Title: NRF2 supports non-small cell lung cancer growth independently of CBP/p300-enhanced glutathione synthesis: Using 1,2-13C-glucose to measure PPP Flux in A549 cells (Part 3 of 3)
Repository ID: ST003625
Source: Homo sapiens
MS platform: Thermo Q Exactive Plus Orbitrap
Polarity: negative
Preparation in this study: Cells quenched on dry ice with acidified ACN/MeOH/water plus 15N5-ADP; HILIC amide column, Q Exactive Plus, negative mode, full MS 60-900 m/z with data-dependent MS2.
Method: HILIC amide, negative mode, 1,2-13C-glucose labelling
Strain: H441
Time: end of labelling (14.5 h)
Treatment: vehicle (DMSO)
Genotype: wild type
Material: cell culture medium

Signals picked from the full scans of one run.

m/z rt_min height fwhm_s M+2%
234.029 3.85 9.4e4 3 -
425.049 3.85 9.3e4 5 -
216.901 3.85 8.2e4 2 -
99.007 3.86 8.0e5 3 -
115.002 3.86 3.3e5 14 -
130.991 3.86 2.1e5 10 -
216.944 3.86 2.0e5 3 -
248.848 3.86 1.6e5 2 -
290.985 3.86 1.3e5 3 -
199.022 3.86 9.3e4 3 -
61.019 3.86 1.9e5 5 -
61.972 3.86 1.8e5 2 -
247.990 3.86 1.5e5 4 -
328.070 3.86 1.3e5 5 -
284.920 3.86 1.0e5 7 -
144.065 3.86 8.5e4 17 -
189.040 3.86 8.0e4 8 -
327.086 3.87 1.7e5 4 -
380.105 3.87 1.5e5 3 -
298.060 3.87 1.0e5 11 -
134.893 3.87 4.1e5 15 -
345.051 3.87 2.6e5 6 -
302.055 3.87 2.5e5 5 -
455.187 3.87 2.0e5 2 -
241.181 3.87 1.2e5 4 -
432.111 3.87 1.1e5 2 -
189.076 3.87 8.6e4 3 -
316.024 3.88 1.2e6 2 -
301.076 3.88 1.0e6 2 -
279.094 3.88 8.0e5 2 -
298.102 3.88 7.7e5 3 -
390.064 3.88 5.3e5 2 -
154.098 3.88 4.0e5 2 -
398.124 3.88 3.8e5 3 -
217.096 3.88 3.7e5 2 -
198.088 3.88 3.2e5 2 -
348.042 3.88 2.8e5 5 -
420.073 3.88 2.4e5 11 -
172.108 3.88 2.3e5 2 -
369.097 3.88 1.4e5 5 -
238.081 3.88 1.2e5 2 -
161.913 3.88 1.1e5 11 -
297.280 3.88 1.0e5 8 -
300.059 3.88 9.6e4 6 -
203.055 3.88 8.4e4 8 -
278.000 3.88 7.9e5 18 -
330.032 3.88 5.4e5 5 -
161.045 3.88 3.6e5 8 -
374.088 3.88 2.9e5 2 -
249.100 3.88 1.7e5 4 -
136.891 3.88 1.6e5 3 -
354.086 3.88 1.5e5 6 -
197.154 3.88 9.2e4 14 -
355.081 3.88 9.0e4 6 -
384.097 3.88 8.9e4 3 -
279.997 3.88 8.1e4 7 -
425.123 3.89 3.4e5 3 -
456.091 3.89 1.3e5 3 -
175.060 3.89 1.1e5 5 -
346.260 3.89 9.6e4 3 -
122.023 3.89 7.8e4 4 -
94.028 3.89 9.7e4 8 -
159.941 3.89 7.7e4 11 -
314.930 3.89 4.0e5 31 -
273.883 3.89 3.5e5 29 -
125.898 3.89 1.5e5 6 -
116.923 3.89 1.2e5 3 -
208.028 3.89 7.9e4 2 -
310.036 3.90 9.4e5 27 -
131.034 3.90 7.4e5 3 -
241.050 3.90 1.7e5 4 -
179.047 3.90 1.6e5 5 -
388.088 3.90 9.7e4 4 -
170.042 3.90 1.5e5 4 -
87.044 3.90 1.5e5 8 -
321.064 3.90 1.2e5 15 -
157.122 3.91 3.0e5 58 -
380.158 3.91 2.4e5 2 -
217.037 3.91 2.3e5 4 -
121.040 3.91 2.3e5 3 -
237.952 3.91 2.1e5 21 -
246.029 3.91 9.4e4 4 -
186.037 3.91 8.7e4 2 -
208.032 3.91 3.4e5 5 -
116.933 3.91 2.4e5 2 -
118.932 3.91 2.0e5 62 -
311.039 3.91 2.0e5 16 -
295.920 3.91 9.3e4 13 -
137.026 3.91 9.0e4 4 -
216.900 3.91 8.4e4 7 -
435.084 3.92 3.8e5 6 -
140.961 3.92 1.9e5 4 -
99.924 3.92 2.5e5 7 -
248.846 3.92 1.7e5 6 -
223.539 3.92 4.7e5 9 -
201.042 3.92 2.2e5 7 -
217.539 3.93 7.8e4 4 -
116.923 3.93 1.3e5 4 -
159.029 3.93 1.3e5 15 -
111.019 3.94 1.6e5 21 -
217.011 3.94 1.9e5 7 -
141.070 3.94 1.8e5 3 -
449.089 3.94 1.2e5 9 -
132.867 3.94 1.1e5 4 -
103.002 3.95 6.6e5 16 -
95.980 3.95 1.1e5 8 -
124.990 3.95 1.1e5 9 -
208.534 3.95 1.0e5 3 -
373.083 3.95 9.1e4 10 -
350.860 3.95 2.4e5 16 -
146.907 3.95 2.3e5 3 -
99.924 3.95 2.2e5 3 -
135.055 3.95 1.2e5 10 -
138.969 3.96 4.6e5 2 -
140.962 3.96 1.8e5 2 -
174.040 3.96 9.4e4 3 -
137.026 3.96 8.5e4 3 -
141.010 3.96 1.7e5 8 -
333.562 3.97 1.6e5 8 -
116.923 3.97 1.4e5 5 -
404.104 3.97 1.1e5 2 -
94.979 3.97 1.0e6 45 -
130.050 3.97 1.8e5 7 -
141.070 3.97 1.8e5 5 -
311.567 3.97 9.9e4 4 -
122.023 3.97 8.3e4 3 -
249.100 3.98 1.6e5 7 -
234.975 3.98 1.4e5 3 -
463.012 3.98 1.3e5 10 -
449.063 3.98 1.3e5 3 -
387.026 3.98 1.2e5 6 -
155.063 3.98 7.8e4 6 -
118.926 3.98 5.9e5 3 -
365.055 3.98 1.8e5 2 -
116.968 3.98 1.5e5 7 -
160.024 3.98 1.0e5 4 -
712.121 3.98 9.1e4 5 -
366.548 3.99 1.2e5 6 -
217.106 3.99 8.2e4 8 -
125.899 4.00 2.2e5 6 -
217.012 4.00 1.6e5 3 -
147.029 4.00 1.1e5 6 -
209.934 4.00 9.4e4 11 -
98.971 4.00 3.8e5 5 -
116.887 4.00 1.2e5 3 -
274.880 4.01 1.9e5 15 -
327.063 4.01 9.0e5 8 -
174.954 4.01 5.1e5 40 -
135.944 4.01 4.9e5 41 -
136.990 4.01 4.0e5 51 -
255.196 4.01 8.2e4 14 -
96.975 4.02 7.9e5 17 -
420.092 4.02 4.2e5 9 -
418.057 4.02 9.6e4 7 -
122.032 4.02 7.7e4 38 -
173.957 4.03 7.2e5 23 6
365.389 4.03 1.7e5 5 -
125.899 4.03 2.1e5 3 -
392.908 4.04 7.9e4 2 -
116.933 4.05 2.7e5 1 -
116.886 4.05 1.4e5 3 -
290.894 4.05 1.0e5 24 -
217.011 4.05 1.8e5 2 -
116.923 4.05 1.4e5 8 -
154.994 4.05 1.0e5 3 -
217.108 4.05 9.0e4 2 -
417.574 4.06 1.3e5 6 -
96.968 4.06 1.3e5 9 -
116.924 4.06 1.2e5 6 -
155.946 4.06 1.1e5 18 -
137.026 4.06 9.5e4 5 -
368.871 4.06 8.3e4 11 -
102.055 4.06 8.1e4 13 -
94.029 4.06 7.7e4 5 -
118.926 4.07 5.7e5 1 -
257.015 4.07 2.0e5 21 -
248.846 4.07 1.6e5 6 -
116.887 4.07 1.4e5 2 -
74.023 4.07 1.4e5 6 -
148.051 4.07 8.0e4 6 -
125.899 4.07 2.5e5 4 -
140.962 4.07 1.6e5 2 -
141.010 4.07 1.4e5 4 -
169.122 4.07 8.6e4 14 -
116.971 4.07 8.5e4 3 -
146.045 4.08 4.4e5 3 -
198.990 4.08 1.3e5 17 -
425.070 4.08 8.1e4 4 -
343.570 4.09 8.0e4 5 -
101.980 4.09 8.1e4 6 -
266.046 4.09 8.1e4 8 -
342.567 4.09 6.0e5 5 -
62.003 4.10 2.0e5 6 -
371.570 4.10 1.3e5 4 -
141.070 4.10 1.6e5 4 -
249.100 4.10 1.5e5 4 -
424.090 4.10 1.1e5 7 -
163.024 4.10 1.0e5 9 -
116.933 4.11 3.4e5 4 -
209.040 4.11 2.2e5 13 -
121.040 4.11 1.8e5 2 -
277.713 4.11 1.1e5 4 -
178.983 4.11 8.9e4 12 -
270.935 4.11 8.6e4 3 -
142.974 4.11 6.1e5 3 -
162.939 4.11 5.7e5 3 -
314.980 4.11 3.4e5 4 -
151.062 4.11 2.9e5 8 -
72.992 4.11 2.8e5 22 -
137.034 4.11 1.6e5 14 -
118.050 4.12 2.7e5 5 -
375.026 4.12 1.4e5 4 -
139.974 4.12 7.8e4 3 -
238.994 4.12 1.3e5 4 -
148.905 4.12 8.7e4 23 -
112.998 4.12 8.4e4 11 -
137.026 4.12 8.1e4 5 -
127.050 4.13 1.6e5 5 -
116.933 4.13 3.2e5 2 -
423.589 4.13 2.3e5 6 -
141.008 4.13 1.5e5 3 -
342.062 4.13 8.0e4 5 -
118.926 4.14 3.5e5 1 -
125.899 4.14 2.4e5 3 -
248.846 4.14 1.5e5 6 -
370.402 4.14 1.5e5 6 -
396.983 4.14 1.2e5 8 -
354.086 4.14 9.6e4 8 -
94.029 4.14 8.8e4 7 -
230.039 4.15 1.2e5 4 -
402.577 4.15 1.0e5 6 -
232.979 4.16 1.1e6 41 -
123.901 4.16 6.1e5 26 -
141.020 4.16 2.6e5 5 -
197.993 4.16 1.5e5 22 -
342.051 4.16 1.3e5 5 -
126.055 4.16 9.0e4 7 -
227.064 4.16 9.0e4 6 -
148.969 4.16 7.9e4 5 -
154.946 4.16 9.4e5 42 -
118.926 4.16 4.2e5 1 -
116.933 4.17 2.9e5 2 -
166.983 4.17 2.4e5 34 -
217.011 4.17 1.6e5 5 -
409.591 4.17 1.5e5 5 -
367.040 4.17 2.5e5 6 -
140.961 4.17 1.7e5 5 -
233.978 4.17 1.4e5 12 -
237.030 4.17 4.8e5 6 -
125.899 4.17 1.9e5 3 -
463.012 4.17 1.2e5 5 -
76.969 4.17 1.1e5 3 -
116.933 4.18 3.4e5 3 -
310.902 4.18 1.9e5 7 -
133.922 4.18 9.9e4 10 -
115.919 4.18 2.5e5 26 -
363.578 4.19 8.7e4 3 -
132.922 4.19 6.8e5 41 -
367.541 4.19 1.0e5 7 -
141.010 4.20 1.5e5 4 -
217.011 4.20 1.4e5 1 -
253.217 4.20 7.8e4 7 -
118.926 4.21 4.9e5 3 -
330.032 4.21 3.9e5 8 -
125.899 4.21 2.3e5 5 -
141.070 4.21 1.5e5 8 -
215.032 4.21 3.8e5 2 -
234.921 4.21 9.6e4 11 -
355.978 4.21 1.5e5 8 -
314.930 4.22 3.6e5 8 -
242.051 4.22 2.1e5 2 -
278.981 4.22 1.6e5 2 -
305.023 4.22 1.5e5 7 -
217.029 4.22 1.2e5 3 -
456.995 4.22 1.1e5 6 -
378.057 4.22 9.5e4 4 -
295.920 4.22 9.3e4 6 -
131.045 4.22 2.7e5 6 -
222.061 4.22 1.0e5 2 -
113.023 4.22 7.7e4 3 -
225.061 4.22 7.7e4 2 -
130.991 4.23 2.0e5 6 -
104.034 4.23 1.7e5 4 -
217.011 4.23 1.6e5 3 -
391.908 4.23 1.4e5 7 -
410.049 4.23 1.2e5 3 -
216.992 4.23 9.8e4 11 -
313.931 4.23 7.3e5 8 -
292.891 4.23 1.4e5 7 -
192.883 4.23 7.8e4 3 -
163.518 4.24 8.0e5 5 -
125.042 4.24 5.3e5 32 -
249.100 4.24 1.6e5 7 -
350.028 4.24 1.3e5 4 -
91.030 4.24 1.2e5 10 -
76.969 4.24 1.2e5 7 -
327.057 4.24 1.2e5 3 -
119.528 4.24 9.1e4 3 -
387.026 4.24 7.7e4 6 -
169.876 4.24 3.2e5 3 -
248.849 4.25 1.0e5 2 -
160.892 4.25 4.8e5 5 -
141.523 4.25 3.3e5 5 -
286.912 4.25 2.1e5 6 -
157.005 4.25 1.9e5 22 -
247.990 4.25 1.6e5 7 -
140.963 4.25 1.0e5 3 -
159.893 4.26 4.5e5 5 -
236.870 4.26 6.6e5 5 -
242.872 4.26 6.1e5 5 -
156.894 4.26 4.1e5 5 -
203.055 4.26 1.6e5 2 -
371.399 4.26 1.6e5 4 -
557.101 4.26 1.5e5 3 -
317.848 4.26 9.6e4 4 -
237.871 4.26 9.3e5 5 -
136.890 4.26 3.8e5 2 -
237.952 4.26 3.4e5 2 -
334.797 4.26 3.0e5 1 -
274.880 4.26 2.9e5 4 -
161.893 4.26 2.8e5 5 -
161.913 4.26 2.6e5 3 -
318.848 4.26 2.3e5 3 -
171.029 4.26 1.9e5 1 -
364.562 4.26 1.4e5 3 -
127.039 4.26 1.4e5 5 -
124.990 4.26 1.3e5 3 -
312.849 4.26 9.9e4 2 -
241.870 4.26 9.7e4 4 -
420.902 4.26 9.3e4 2 -
317.030 4.26 8.7e4 5 -
164.010 4.26 8.3e4 3 -
192.911 4.27 1.1e6 2 -
234.872 4.27 1.0e6 5 -
94.979 4.27 1.0e6 23 -
135.944 4.27 9.7e5 3 -
175.024 4.27 9.4e5 1 -
196.902 4.27 8.7e5 2 -
121.028 4.27 8.6e5 60 -
95.951 4.27 8.6e5 2 -
311.020 4.27 8.4e5 2 -
213.481 4.27 7.7e5 1 -
118.926 4.27 7.6e5 5 -
112.954 4.27 7.5e5 8 -
273.883 4.27 7.3e5 4 -
98.955 4.27 6.6e5 2 -
340.796 4.27 6.3e5 1 -
239.871 4.27 5.9e5 5 -
240.066 4.27 5.8e5 4 -
254.949 4.27 4.7e5 2 -
337.796 4.27 4.4e5 1 -
338.795 4.27 4.2e5 1 -
294.831 4.27 4.1e5 1 -
216.853 4.27 3.8e5 1 -
174.936 4.27 3.4e5 1 -
137.939 4.27 3.1e5 11 -
339.796 4.27 2.7e5 1 -
273.891 4.27 2.7e5 2 -
112.936 4.27 2.6e5 1 -
216.909 4.27 2.6e5 2 -
336.795 4.27 2.5e5 1 -
158.892 4.27 2.4e5 5 -
406.023 4.27 2.2e5 1 -
129.018 4.27 2.2e5 3 -
191.486 4.27 2.0e5 2 -
311.169 4.27 2.0e5 2 -
433.067 4.27 2.0e5 2 -
270.889 4.27 1.9e5 3 -
339.904 4.27 1.9e5 7 -
380.842 4.27 1.8e5 1 -
382.843 4.27 1.7e5 2 -
342.798 4.27 1.7e5 1 -
82.012 4.27 1.7e5 4 -
311.039 4.27 1.5e5 5 -
135.894 4.27 1.5e5 2 -
316.847 4.27 1.4e5 2 -
262.818 4.27 1.4e5 1 -
260.818 4.27 1.4e5 1 -
409.075 4.27 1.3e5 3 -
379.843 4.27 1.3e5 1 -
336.859 4.27 1.3e5 2 -
132.029 4.27 1.3e5 7 -
376.844 4.27 1.3e5 1 -
315.848 4.27 1.2e5 2 -
157.013 4.27 1.1e5 1 -
137.985 4.27 1.1e5 7 -
745.131 4.27 1.0e5 1 -
187.024 4.27 9.6e4 2 -
132.899 4.27 8.5e4 2 -
235.871 4.27 8.2e4 4 -
267.030 4.27 7.7e4 6 -
238.870 4.27 1.0e6 5 -
410.083 4.27 7.2e5 3 -
162.892 4.27 6.4e5 5 -
99.924 4.27 3.4e5 5 -
556.599 4.27 2.9e5 2 -
178.962 4.27 2.8e5 4 -
200.944 4.27 2.2e5 4 -
143.914 4.27 1.9e5 9 -
321.064 4.27 1.9e5 2 -
